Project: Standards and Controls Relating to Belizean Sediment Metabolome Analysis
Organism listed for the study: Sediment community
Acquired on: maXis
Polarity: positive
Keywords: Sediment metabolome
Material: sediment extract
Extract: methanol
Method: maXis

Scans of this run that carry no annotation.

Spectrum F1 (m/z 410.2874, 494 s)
<15%	80.053, 87.041, 124.080, 146.092, 185.187, 221.140, 243.149, 265.164, 327.202, 340.207, 340.707
15-50%	85.099, 102.066, 199.124
>50%	89.058, 133.085, 155.098, 177.112

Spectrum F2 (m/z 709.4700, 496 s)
<15%	124.033, 141.163, 142.165, 199.209, 364.201, 366.139, 367.154, 371.156, 484.267, 517.842, 533.803, 659.364, 666.848, 689.432, 706.324, 706.514
15-50%	365.136
>50%	709.470

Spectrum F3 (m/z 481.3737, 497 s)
<15%	85.106, 87.037, 97.101, 199.201, 265.164, 287.262, 371.158, 438.048, 462.257
15-50%	89.058, 155.178, 177.111, 221.141, 243.230, 327.202, 467.346
>50%	133.084, 481.376

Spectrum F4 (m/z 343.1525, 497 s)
<15%	133.084, 164.078, 177.108, 341.207
15-50%	105.032
>50%	163.074

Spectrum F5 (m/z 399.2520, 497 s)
<15%	85.099, 133.065, 143.009, 144.072, 146.091, 200.072, 296.291, 300.164, 318.179, 329.190, 348.228, 385.265
15-50%	89.058, 101.095, 177.115
>50%	199.073, 299.161, 399.251

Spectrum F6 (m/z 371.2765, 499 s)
<15%	89.063, 109.102, 114.141, 124.080, 135.089, 149.061, 165.096, 177.105, 231.110, 283.260, 327.194, 345.208, 346.216, 347.209, 360.686, 364.675, 369.264
>50%	371.277

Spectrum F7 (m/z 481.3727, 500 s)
<15%	85.099, 87.042, 99.109, 134.092, 221.140, 283.166, 287.261, 328.202, 433.190, 467.354, 478.283
15-50%	89.058, 133.085, 177.111, 199.205, 243.236, 327.198
>50%	481.374

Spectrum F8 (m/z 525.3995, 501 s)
<15%	97.098, 134.087, 155.180, 177.110, 199.213, 221.142, 243.236, 265.164, 372.239, 481.373, 511.384, 522.314, 522.828
15-50%	89.057, 133.083, 287.258, 371.225
>50%	525.401

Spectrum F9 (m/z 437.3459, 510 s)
<15%	85.100, 155.179, 221.136, 239.147, 284.178
15-50%	89.058, 177.112
>50%	133.084, 283.173, 437.348

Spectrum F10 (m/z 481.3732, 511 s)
<15%	85.099, 155.178, 221.137, 239.147, 283.174, 287.258, 328.205
15-50%	89.058, 177.111
>50%	133.084, 327.201, 481.373

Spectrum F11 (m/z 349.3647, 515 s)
<15%	85.117, 90.080, 99.135, 107.091, 151.126, 177.146, 196.164, 199.244, 243.279
15-50%	133.111
>50%	89.076, 195.161, 349.365

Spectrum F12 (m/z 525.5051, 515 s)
<15%	85.117, 99.136, 117.114, 134.115, 199.245, 221.181, 265.216, 283.230, 287.316, 327.267, 372.305, 481.470
15-50%	89.076, 133.111, 177.147, 243.280, 371.302
>50%	525.505

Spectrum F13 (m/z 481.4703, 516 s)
<15%	85.117, 99.136, 117.113, 134.115, 199.245, 221.182, 239.195, 265.217, 283.232, 328.271, 437.435
15-50%	89.076, 177.147, 243.280, 287.316, 327.267
>50%	133.112, 481.470

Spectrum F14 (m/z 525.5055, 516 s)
<15%	85.117, 99.136, 117.113, 199.245, 221.182, 265.217, 283.232, 327.266, 372.305, 437.433, 481.471
15-50%	177.147, 243.280, 287.316, 371.302
>50%	89.076, 133.112, 525.506

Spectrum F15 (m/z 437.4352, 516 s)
<15%	85.117, 99.136, 134.115, 155.130, 199.165, 199.245, 221.181, 265.217, 284.235, 287.316, 349.362, 393.400
15-50%	177.147, 243.280, 283.232
>50%	89.076, 133.112, 437.435

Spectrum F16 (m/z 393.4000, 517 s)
<15%	80.069, 85.117, 102.087, 124.104, 146.123, 199.165, 199.245, 240.199, 243.281, 287.315, 318.260
15-50%	155.130, 221.183
>50%	89.076, 133.111, 177.147, 239.196, 393.400

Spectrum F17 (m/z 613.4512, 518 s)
<15%	85.099, 99.114, 117.088, 155.178, 178.114, 199.204, 221.137, 244.236, 265.164, 309.190, 569.425
15-50%	89.058, 133.084, 177.111, 243.231, 287.256, 459.280
>50%	613.452

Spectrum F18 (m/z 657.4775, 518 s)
<15%	85.100, 99.116, 117.089, 155.177, 199.203, 221.137, 244.233, 265.162, 287.258, 288.259, 309.189, 503.305, 613.451
15-50%	89.058, 133.084, 177.111, 243.232
>50%	657.478

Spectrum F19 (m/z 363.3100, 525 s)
<15%	81.057, 85.100, 99.118, 107.068, 134.090, 151.068, 151.099, 169.199, 177.109, 196.124, 257.243, 316.893, 331.175, 342.042
15-50%	89.057, 133.083, 195.120
>50%	363.311

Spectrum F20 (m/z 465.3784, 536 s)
<15%	85.099, 99.115, 113.130, 117.090, 127.146, 177.111, 183.212, 221.139, 239.148, 265.164, 271.262, 284.178, 315.290, 377.325
15-50%	89.058, 133.084, 283.174
>50%	465.379

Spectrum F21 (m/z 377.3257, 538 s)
<15%	85.100, 99.116, 113.132, 127.148, 151.096, 177.111, 196.125
15-50%	89.058, 133.085
>50%	195.122, 377.326

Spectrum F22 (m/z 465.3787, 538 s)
<15%	85.100, 99.115, 113.131, 127.147, 134.088, 183.211, 195.124, 221.136, 239.148, 271.262, 284.177, 315.285, 421.350
15-50%	89.058, 133.085, 177.111, 283.175
>50%	465.379

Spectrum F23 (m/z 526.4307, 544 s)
<15%	85.101, 133.084, 177.112, 327.201, 510.409, 511.406
15-50%	89.058
>50%	509.405, 526.431

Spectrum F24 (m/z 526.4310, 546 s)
<15%	85.101, 89.058, 99.114, 113.133, 133.084, 177.112, 221.138, 271.266, 283.175, 315.295, 327.202, 465.382, 510.411, 511.412
15-50%	509.404
>50%	526.431

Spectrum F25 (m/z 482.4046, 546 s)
<15%	85.099, 177.109, 421.350
15-50%	89.058, 133.085, 283.172, 466.380
>50%	465.377, 482.405

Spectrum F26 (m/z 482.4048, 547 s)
<15%	85.101, 89.058, 177.110, 283.174, 466.383, 467.390
15-50%	133.085, 482.404
>50%	465.379

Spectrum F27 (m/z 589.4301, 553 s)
<15%	80.055, 87.042, 89.058, 133.084, 146.094, 168.106, 177.113, 199.126, 212.151, 256.001, 491.243, 519.340, 542.261, 567.064, 581.328, 583.599, 586.442
>50%	589.428

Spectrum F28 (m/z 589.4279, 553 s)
<15%	85.101, 146.093, 155.098, 177.107, 188.099, 212.128, 221.144, 233.064, 270.889, 434.819, 481.261, 526.832, 538.257, 572.358, 574.363, 586.467, 587.466
>50%	589.429

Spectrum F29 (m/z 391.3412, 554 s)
<15%	80.949, 99.114, 119.086, 133.084, 134.086, 149.090, 195.094, 196.124, 241.108, 248.817, 285.282, 334.300, 377.325
15-50%	89.057, 177.111, 195.123, 333.303
>50%	391.342

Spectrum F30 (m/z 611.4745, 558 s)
<15%	126.036, 155.098, 177.110, 197.135, 221.136, 222.140, 241.253, 309.190, 327.202, 329.303, 381.096, 548.651, 567.448, 609.347
15-50%	89.058, 133.085, 415.258
>50%	611.470
